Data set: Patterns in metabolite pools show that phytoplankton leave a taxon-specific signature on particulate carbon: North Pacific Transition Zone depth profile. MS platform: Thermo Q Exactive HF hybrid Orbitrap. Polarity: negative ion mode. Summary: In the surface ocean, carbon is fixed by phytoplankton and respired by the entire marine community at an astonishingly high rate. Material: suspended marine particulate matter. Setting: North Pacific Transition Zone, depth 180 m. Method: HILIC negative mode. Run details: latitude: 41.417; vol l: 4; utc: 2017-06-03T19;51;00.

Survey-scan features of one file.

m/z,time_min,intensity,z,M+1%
132.056,9.59,5.7e5,-,-
134.894,9.65,9.4e5,-,-
60.870,9.68,6.0e5,-,-
61.002,9.68,5.9e5,-,-
94.924,9.72,7.8e5,-,-
132.867,9.78,3.8e6,-,-
134.864,9.78,2.7e6,-,-
136.862,9.78,1.1e6,-,-
92.927,9.83,1.0e6,-,-
106.040,9.86,2.6e6,-,-
60.008,9.88,1.1e6,-,-
60.967,9.89,5.1e5,-,-
106.040,10.02,2.8e6,-,-
94.924,10.09,6.3e5,-,-
197.808,10.20,2.0e6,-,-
195.811,10.20,1.4e6,-,-
160.841,10.20,1.0e6,-,-
199.805,10.20,9.3e5,-,-
162.839,10.20,9.1e5,-,-
74.939,10.25,7.0e5,-,-
60.008,10.26,6.3e5,-,-
94.924,10.26,5.9e5,-,-
96.969,10.31,4.1e7,-,-
98.966,10.31,1.6e7,1,1
246.058,10.32,3.4e6,-,-
248.055,10.32,1.3e6,-,-
196.065,10.32,8.5e5,-,-
74.939,10.32,7.9e5,-,-
61.987,10.39,1.5e6,-,-
74.939,10.39,8.5e5,-,-
62.996,10.64,5.3e5,-,-
303.980,10.84,6.3e5,-,-
250.977,10.84,5.3e5,-,-
193.979,10.85,2.5e6,-,-
354.987,10.85,6.3e5,-,-
246.983,10.85,5.0e5,-,-
328.485,10.89,7.3e5,-,-
356.984,10.89,6.8e5,-,-
125.945,10.90,8.0e5,-,-
108.919,10.90,5.3e5,-,-
142.972,10.92,3.5e6,-,-
89.969,10.92,2.1e6,-,-
106.922,10.92,5.5e5,-,-
87.972,10.93,3.1e6,-,-
144.969,10.93,1.2e6,-,-
70.945,10.95,1.7e7,-,-
72.942,10.95,1.3e7,-,-
140.975,10.95,3.6e6,-,-
74.939,10.95,2.8e6,-,-
123.948,10.95,8.7e5,-,-
329.484,10.98,8.7e5,-,-
330.482,10.98,7.4e5,-,-
355.985,10.98,5.9e5,-,-
195.976,11.01,3.4e6,-,-
197.973,11.01,1.7e6,-,-
301.983,11.01,7.6e5,-,-
248.980,11.01,6.3e5,-,-
462.991,11.01,6.3e5,-,-
98.966,11.07,2.5e7,-,-
92.927,11.07,2.4e6,-,-
94.924,11.07,1.8e6,-,-
136.862,11.07,1.2e6,-,-
146.866,11.07,9.8e5,-,-
144.869,11.07,9.7e5,-,-
112.985,11.07,5.9e5,-,-
132.867,11.09,3.7e6,-,-
134.864,11.09,2.7e6,-,-
80.916,11.09,1.9e6,-,-
78.918,11.09,1.6e6,-,-
246.058,11.09,9.5e5,-,-
208.935,11.09,5.6e5,-,-
98.973,11.11,5.2e5,-,-
96.969,11.12,6.8e7,-,-
61.987,11.14,2.1e6,-,-
60.967,11.14,5.4e5,-,-
134.894,11.18,1.0e6,-,-
155.059,11.18,9.0e5,1,7
106.040,11.23,1.0e6,-,-
61.987,11.25,1.9e6,-,-
169.833,11.26,1.6e6,-,-
167.836,11.26,1.3e6,-,-
80.916,11.26,1.0e6,-,-
171.831,11.26,7.8e5,-,-
97.972,11.26,6.9e5,-,-
60.983,11.28,6.7e5,-,-
107.035,11.28,5.5e5,-,-
248.974,11.34,1.1e7,-,-
124.006,11.37,1.5e6,-,-
114.935,11.37,8.0e5,-,-
60.870,11.44,5.1e5,-,-
61.987,11.45,1.8e6,-,-
107.035,11.50,5.9e5,-,-
106.040,11.52,2.4e6,-,-
60.983,11.55,8.1e5,-,-
61.001,11.61,6.2e5,-,-
60.870,11.62,6.1e5,-,-
391.124,11.65,1.4e6,-,-
388.124,11.65,6.0e5,-,-
389.127,11.67,4.4e6,-,-
353.150,11.67,2.8e6,-,-
